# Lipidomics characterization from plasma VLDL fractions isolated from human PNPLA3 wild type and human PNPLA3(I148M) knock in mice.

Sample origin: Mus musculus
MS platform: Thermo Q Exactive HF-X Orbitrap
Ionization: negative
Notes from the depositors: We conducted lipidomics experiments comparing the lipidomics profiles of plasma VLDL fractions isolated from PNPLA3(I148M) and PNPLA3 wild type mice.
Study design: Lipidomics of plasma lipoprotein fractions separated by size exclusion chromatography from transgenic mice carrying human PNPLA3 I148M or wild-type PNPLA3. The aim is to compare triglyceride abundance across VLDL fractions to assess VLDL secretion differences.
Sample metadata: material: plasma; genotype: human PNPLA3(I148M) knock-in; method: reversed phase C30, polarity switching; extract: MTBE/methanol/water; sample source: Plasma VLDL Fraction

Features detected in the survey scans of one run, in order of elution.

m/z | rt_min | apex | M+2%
242.176 | 10.62 | 9.1e4 | -
396.892 | 10.62 | 7.4e4 | -
624.859 | 10.63 | 1.1e5 | -
576.882 | 10.63 | 9.1e4 | -
362.876 | 10.63 | 8.9e4 | -
658.820 | 10.63 | 7.4e4 | -
249.964 | 10.65 | 1.1e5 | -
372.127 | 10.66 | 8.8e4 | -
813.540 | 10.66 | 8.5e4 | -
300.082 | 10.66 | 7.0e4 | -
573.891 | 10.69 | 8.8e4 | -
652.829 | 10.69 | 8.1e4 | -
248.937 | 10.71 | 1.7e5 | -
224.863 | 10.71 | 1.3e5 | -
249.964 | 10.71 | 9.7e4 | -
814.601 | 10.71 | 8.8e4 | -
582.909 | 10.71 | 7.8e4 | -
571.894 | 10.71 | 7.4e4 | -
248.941 | 10.72 | 3.5e5 | -
249.120 | 10.77 | 8.7e4 | -
369.103 | 10.78 | 7.0e4 | -
250.981 | 10.81 | 8.7e4 | -
250.160 | 10.83 | 9.3e4 | -
248.949 | 10.84 | 2.8e5 | -
384.948 | 10.84 | 8.5e4 | -
248.829 | 10.86 | 1.2e5 | -
798.530 | 10.90 | 9.0e4 | -
735.582 | 10.93 | 7.8e4 | -
294.954 | 10.93 | 7.8e4 | -
760.493 | 10.94 | 1.0e5 | -
640.810 | 10.94 | 9.2e4 | -
362.941 | 10.94 | 7.0e4 | -
248.730 | 10.94 | 7.0e4 | -
540.924 | 10.97 | 7.5e4 | -
654.826 | 11.00 | 1.4e5 | -
247.795 | 11.00 | 1.0e5 | -
455.152 | 11.00 | 8.3e4 | -
396.892 | 11.00 | 7.4e4 | -
425.400 | 11.00 | 7.2e4 | -
300.082 | 11.00 | 7.1e4 | -
